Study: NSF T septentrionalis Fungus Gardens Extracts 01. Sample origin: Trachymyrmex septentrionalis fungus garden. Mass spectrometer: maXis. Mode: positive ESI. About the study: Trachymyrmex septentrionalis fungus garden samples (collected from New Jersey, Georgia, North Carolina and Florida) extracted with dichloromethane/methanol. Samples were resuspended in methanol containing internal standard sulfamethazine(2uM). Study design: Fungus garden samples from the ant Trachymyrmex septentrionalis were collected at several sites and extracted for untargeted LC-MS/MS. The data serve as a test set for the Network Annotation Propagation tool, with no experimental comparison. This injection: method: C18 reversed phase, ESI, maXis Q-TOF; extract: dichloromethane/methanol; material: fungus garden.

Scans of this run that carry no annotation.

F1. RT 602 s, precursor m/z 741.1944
225.041 / 19.4, 239.053 / 43.5, 239.096 / 32.5, 241.077 / 15.8, 281.053 / 19.2,
283.046 / 13.6, 299.062 / 100.0, 300.067 / 24.4, 328.966 / 16.1, 341.016 / 17.9,
344.980 / 18.4, 359.024 / 79.5, 360.030 / 22.7, 415.031 / 31.7, 553.333 / 19.3,
597.492 / 28.5, 599.494 / 14.4, 603.536 / 18.0

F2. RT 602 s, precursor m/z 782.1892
223.062 / 20.5, 224.067 / 14.2, 225.042 / 29.3, 285.010 / 23.8, 299.061 / 22.8,
301.059 / 32.1, 355.070 / 45.3, 356.068 / 42.3, 357.067 / 75.2, 359.029 / 29.8,
360.029 / 21.5, 361.023 / 36.6, 373.097 / 14.6, 431.082 / 25.2, 779.517 / 40.6,
780.524 / 16.4, 780.578 / 13.4, 782.186 / 100.0

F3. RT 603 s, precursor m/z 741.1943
174.083 / 17.8, 225.046 / 18.7, 239.055 / 58.5, 239.094 / 35.7, 240.060 / 30.3,
281.047 / 26.2, 299.062 / 100.0, 300.057 / 30.0, 301.073 / 21.7, 342.018 / 18.7,
355.073 / 27.8, 356.084 / 19.9, 359.027 / 21.4, 416.035 / 16.3, 597.486 / 54.4,
604.550 / 16.3, 633.440 / 23.9, 739.631 / 17.1

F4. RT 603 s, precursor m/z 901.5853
215.126 / 8.6, 231.064 / 6.6, 240.146 / 7.1, 263.226 / 6.7, 266.268 / 7.0,
329.322 / 8.3, 344.193 / 9.2, 369.161 / 14.5, 378.190 / 8.2, 406.185 / 12.2,
407.196 / 8.3, 423.239 / 6.4, 599.503 / 18.9, 600.506 / 7.0, 842.574 / 18.3,
879.757 / 7.4, 897.685 / 8.8, 901.589 / 100.0

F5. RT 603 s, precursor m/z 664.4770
241.123 / 10.8, 260.127 / 11.0, 262.153 / 11.9, 268.123 / 12.5, 278.136 / 20.9,
279.013 / 11.5, 380.208 / 17.7, 440.227 / 32.0, 448.351 / 28.3, 492.330 / 35.7,
508.363 / 17.4, 550.489 / 16.0, 552.345 / 36.4, 553.366 / 13.6, 661.475 / 33.9,
662.476 / 20.4, 662.572 / 13.3, 664.477 / 100.0

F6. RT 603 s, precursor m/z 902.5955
217.107 / 9.0, 269.174 / 5.5, 273.144 / 5.2, 310.142 / 5.5, 319.261 / 6.2,
369.169 / 9.3, 399.335 / 6.1, 406.182 / 7.9, 519.346 / 6.7, 589.495 / 6.4,
593.297 / 5.1, 601.521 / 12.8, 728.465 / 6.2, 743.597 / 6.8, 787.518 / 5.0,
842.561 / 6.5, 900.581 / 5.9, 902.600 / 100.0

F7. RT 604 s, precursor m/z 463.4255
212.084 / 9.6, 225.039 / 11.1, 233.189 / 10.3, 238.249 / 14.9, 256.264 / 91.8,
256.314 / 7.2, 257.264 / 30.9, 258.277 / 10.2, 281.045 / 8.2, 335.236 / 8.5,
338.340 / 100.0, 339.341 / 28.0, 354.977 / 7.5, 397.032 / 9.0, 403.255 / 7.5,
424.229 / 7.8, 442.448 / 7.6, 461.436 / 10.5

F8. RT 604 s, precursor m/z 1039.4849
337.169 / 2.8, 379.133 / 3.2, 533.247 / 9.0, 577.510 / 3.3, 592.270 / 9.1,
593.271 / 20.4, 594.276 / 10.3, 595.289 / 2.9, 702.962 / 4.1, 871.577 / 100.0,
872.580 / 66.1, 873.588 / 27.4, 873.705 / 4.4, 874.563 / 4.4, 913.412 / 2.5,
992.972 / 4.0, 1036.655 / 3.4, 1037.649 / 7.0

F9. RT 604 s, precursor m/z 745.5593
239.103 / 9.1, 241.103 / 8.9, 251.238 / 9.3, 256.267 / 8.8, 268.068 / 8.2,
268.136 / 14.1, 274.214 / 8.3, 326.956 / 11.3, 335.222 / 9.4, 603.416 / 8.8,
603.556 / 9.2, 605.552 / 10.6, 606.554 / 11.9, 633.440 / 19.2, 635.444 / 16.7,
712.637 / 8.3, 743.571 / 11.9, 745.560 / 100.0

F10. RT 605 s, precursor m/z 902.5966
258.099 / 6.1, 301.231 / 8.9, 309.135 / 11.2, 314.271 / 6.1, 351.135 / 6.7,
369.260 / 6.5, 406.174 / 7.4, 413.237 / 8.7, 495.354 / 8.1, 518.256 / 6.5,
601.513 / 20.4, 602.520 / 8.6, 603.524 / 6.7, 605.257 / 6.1, 842.586 / 8.2,
900.578 / 27.1, 900.656 / 9.7, 902.591 / 100.0

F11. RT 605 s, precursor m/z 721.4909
221.078 / 31.1, 247.066 / 24.2, 249.074 / 20.1, 257.228 / 20.6, 263.240 / 15.1,
267.083 / 49.2, 268.089 / 31.2, 273.271 / 19.9, 285.097 / 32.1, 286.141 / 20.1,
332.144 / 15.1, 404.264 / 15.1, 450.247 / 13.8, 534.447 / 14.4, 659.450 / 26.2,
678.479 / 15.6, 717.408 / 17.2, 719.472 / 100.0

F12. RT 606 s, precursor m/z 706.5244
219.199 / 7.9, 279.230 / 22.8, 279.268 / 7.1, 316.130 / 7.8, 356.094 / 7.3,
381.135 / 8.1, 482.279 / 31.9, 483.282 / 10.9, 535.511 / 7.4, 548.405 / 8.7,
591.525 / 7.9, 594.393 / 33.1, 595.401 / 18.0, 645.462 / 8.3, 695.463 / 7.2,
704.469 / 7.9, 704.969 / 10.7, 706.522 / 100.0

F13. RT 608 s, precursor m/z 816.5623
184.078 / 5.4, 219.106 / 4.8, 247.092 / 8.2, 255.155 / 4.9, 263.087 / 5.8,
273.176 / 5.4, 283.120 / 21.3, 283.261 / 15.9, 284.120 / 5.3, 293.176 / 10.4,
317.157 / 4.9, 362.167 / 5.0, 367.302 / 5.8, 517.308 / 4.7, 756.556 / 11.0,
814.537 / 20.7, 815.030 / 12.2, 816.560 / 100.0

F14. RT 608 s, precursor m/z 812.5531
233.175 / 32.7, 246.161 / 23.5, 283.121 / 77.6, 303.154 / 23.3, 320.150 / 36.0,
320.263 / 26.0, 325.122 / 22.1, 337.229 / 35.1, 360.145 / 23.0, 362.163 / 45.2,
378.159 / 24.2, 380.163 / 100.0, 436.234 / 85.4, 438.239 / 22.8, 492.288 / 23.3,
599.513 / 31.8, 810.082 / 22.8, 810.620 / 24.2

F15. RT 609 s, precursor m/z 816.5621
223.169 / 3.8, 244.027 / 5.0, 281.102 / 6.7, 283.119 / 16.9, 283.266 / 7.1,
284.122 / 6.8, 293.168 / 16.5, 323.120 / 4.1, 326.276 / 5.4, 362.159 / 6.8,
379.178 / 4.7, 559.327 / 4.0, 697.430 / 3.7, 756.541 / 10.9, 757.534 / 5.3,
814.539 / 38.5, 815.037 / 13.8, 816.561 / 100.0

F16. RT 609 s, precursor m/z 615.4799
177.090 / 100.0, 178.095 / 10.7, 193.121 / 77.5, 194.131 / 14.9, 235.163 / 12.2,
265.180 / 8.0, 309.201 / 43.0, 311.270 / 7.5, 328.218 / 7.1, 337.234 / 61.4,
346.272 / 7.2, 353.263 / 8.3, 381.248 / 8.1, 469.355 / 29.8, 497.393 / 9.3,
498.379 / 9.2, 551.330 / 7.5, 612.883 / 7.6

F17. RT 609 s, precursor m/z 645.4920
177.087 / 100.0, 193.118 / 40.7, 194.131 / 18.8, 263.135 / 27.2, 265.182 / 53.8,
286.141 / 30.3, 304.155 / 35.7, 309.201 / 64.5, 318.229 / 21.9, 322.159 / 25.7,
325.237 / 22.3, 337.234 / 48.0, 350.161 / 31.7, 360.211 / 19.0, 378.231 / 37.2,
379.226 / 22.5, 406.220 / 23.8, 470.353 / 23.2

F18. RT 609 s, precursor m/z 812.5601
200.121 / 23.4, 203.124 / 19.7, 281.095 / 33.2, 283.114 / 53.8, 288.158 / 24.1,
316.163 / 26.5, 320.152 / 19.7, 338.212 / 19.5, 362.160 / 84.6, 378.160 / 29.5,
380.171 / 100.0, 381.172 / 31.7, 384.269 / 22.6, 400.212 / 24.7, 436.234 / 61.6,
437.239 / 36.0, 540.374 / 25.2, 810.626 / 22.6

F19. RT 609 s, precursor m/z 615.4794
177.088 / 100.0, 193.120 / 73.6, 194.125 / 11.8, 212.100 / 8.5, 223.059 / 13.8,
225.074 / 13.5, 230.981 / 8.4, 249.140 / 7.6, 309.204 / 26.8, 317.094 / 7.7,
337.232 / 35.6, 338.244 / 15.4, 339.240 / 10.0, 353.268 / 8.9, 469.345 / 11.4,
487.350 / 7.7, 497.381 / 10.6, 596.608 / 10.2

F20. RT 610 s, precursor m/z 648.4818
177.089 / 69.0, 190.117 / 55.5, 265.178 / 17.4, 276.158 / 18.1, 286.146 / 100.0,
304.150 / 62.0, 322.170 / 46.6, 337.231 / 22.1, 338.229 / 19.9, 350.162 / 25.4,
360.216 / 23.5, 378.228 / 91.5, 396.147 / 15.1, 406.227 / 28.9, 462.279 / 14.8,
487.276 / 25.1, 509.458 / 26.1, 646.259 / 57.5

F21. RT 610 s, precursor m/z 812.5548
186.074 / 16.0, 229.146 / 28.9, 233.174 / 19.7, 233.223 / 18.6, 244.138 / 16.5,
255.158 / 17.0, 283.116 / 19.6, 360.146 / 17.5, 362.162 / 100.0, 378.153 / 19.4,
380.171 / 45.0, 390.223 / 16.7, 436.230 / 76.0, 492.291 / 44.9, 548.353 / 22.8,
626.453 / 16.7, 707.458 / 19.9, 808.568 / 25.3

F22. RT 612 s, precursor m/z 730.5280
195.100 / 10.8, 196.107 / 5.5, 217.095 / 5.2, 225.166 / 5.3, 237.075 / 6.3,
239.094 / 25.1, 240.095 / 6.2, 241.205 / 6.0, 257.103 / 14.8, 310.308 / 5.4,
337.143 / 5.2, 423.278 / 5.2, 506.277 / 5.3, 508.394 / 5.2, 616.389 / 7.5,
618.400 / 8.1, 728.503 / 21.9, 730.523 / 100.0

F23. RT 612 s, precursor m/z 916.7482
309.279 / 100.0, 310.284 / 13.2, 311.305 / 3.3, 324.295 / 3.2, 353.313 / 3.3,
360.182 / 3.5, 380.197 / 5.3, 551.264 / 24.4, 552.267 / 5.9, 553.278 / 3.4,
639.282 / 10.6, 641.301 / 3.0, 744.470 / 3.5, 749.421 / 3.0, 856.590 / 6.9,
857.598 / 4.0, 872.551 / 3.9, 916.757 / 7.0

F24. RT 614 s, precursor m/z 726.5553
182.079 / 16.8, 200.091 / 35.0, 228.089 / 35.0, 244.135 / 51.5, 246.146 / 52.6,
247.150 / 17.6, 290.134 / 31.5, 292.154 / 22.0, 308.151 / 18.7, 336.143 / 100.0,
340.213 / 39.3, 358.223 / 18.8, 425.346 / 18.8, 442.277 / 20.0, 452.352 / 22.3,
470.352 / 19.9, 554.409 / 16.4, 666.535 / 16.8

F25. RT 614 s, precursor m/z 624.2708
193.051 / 27.0, 209.113 / 14.2, 229.191 / 14.1, 239.052 / 15.2, 295.111 / 12.9,
305.073 / 22.0, 309.239 / 16.6, 345.169 / 27.3, 359.055 / 14.4, 361.137 / 48.0,
379.151 / 15.1, 417.203 / 19.5, 512.138 / 35.4, 514.145 / 19.2, 568.209 / 87.7,
569.211 / 44.5, 622.026 / 30.3, 624.274 / 100.0

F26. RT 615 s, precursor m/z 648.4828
193.052 / 17.6, 246.123 / 14.4, 286.145 / 96.4, 287.151 / 14.2, 304.154 / 43.8,
322.167 / 34.4, 350.155 / 22.5, 351.166 / 14.6, 378.229 / 23.9, 388.287 / 18.2,
406.232 / 17.0, 434.292 / 17.8, 462.323 / 16.6, 490.354 / 34.9, 518.347 / 19.9,
536.353 / 18.5, 646.258 / 100.0, 648.481 / 22.6

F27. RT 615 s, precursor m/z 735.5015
193.084 / 15.2, 232.170 / 6.2, 237.073 / 6.5, 238.080 / 6.9, 239.094 / 23.5,
257.098 / 20.3, 329.077 / 7.0, 333.214 / 6.6, 585.522 / 6.0, 675.481 / 18.3,
678.477 / 6.0, 701.581 / 11.1, 732.513 / 7.9, 732.719 / 8.5, 733.479 / 42.1,
733.534 / 12.6, 733.743 / 6.9, 735.495 / 100.0

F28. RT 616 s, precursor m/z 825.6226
179.086 / 5.3, 265.126 / 5.3, 288.158 / 8.2, 295.132 / 5.9, 307.178 / 7.3,
332.149 / 14.1, 334.165 / 100.0, 335.167 / 13.3, 345.324 / 5.8, 350.158 / 16.0,
351.169 / 5.8, 352.175 / 25.1, 464.298 / 5.6, 480.341 / 6.9, 498.348 / 5.6,
610.475 / 10.0, 771.570 / 5.7, 823.585 / 12.5

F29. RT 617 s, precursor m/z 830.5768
207.140 / 3.1, 223.146 / 3.8, 259.268 / 3.4, 277.103 / 4.1, 285.094 / 3.1,
309.098 / 3.6, 313.248 / 3.0, 316.144 / 3.3, 332.156 / 3.1, 334.159 / 8.1,
400.239 / 3.1, 719.447 / 3.2, 769.538 / 3.3, 770.563 / 11.9, 771.557 / 3.1,
773.485 / 3.0, 828.574 / 12.7, 830.577 / 100.0

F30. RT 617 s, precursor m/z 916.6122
309.278 / 32.7, 333.171 / 4.5, 378.204 / 6.1, 379.188 / 3.9, 397.204 / 4.6,
429.072 / 4.2, 513.380 / 4.5, 551.263 / 12.4, 552.297 / 5.7, 609.228 / 4.2,
639.277 / 9.1, 641.323 / 4.0, 831.579 / 4.1, 833.621 / 7.5, 856.599 / 6.3,
913.522 / 3.8, 913.643 / 4.3, 916.607 / 100.0
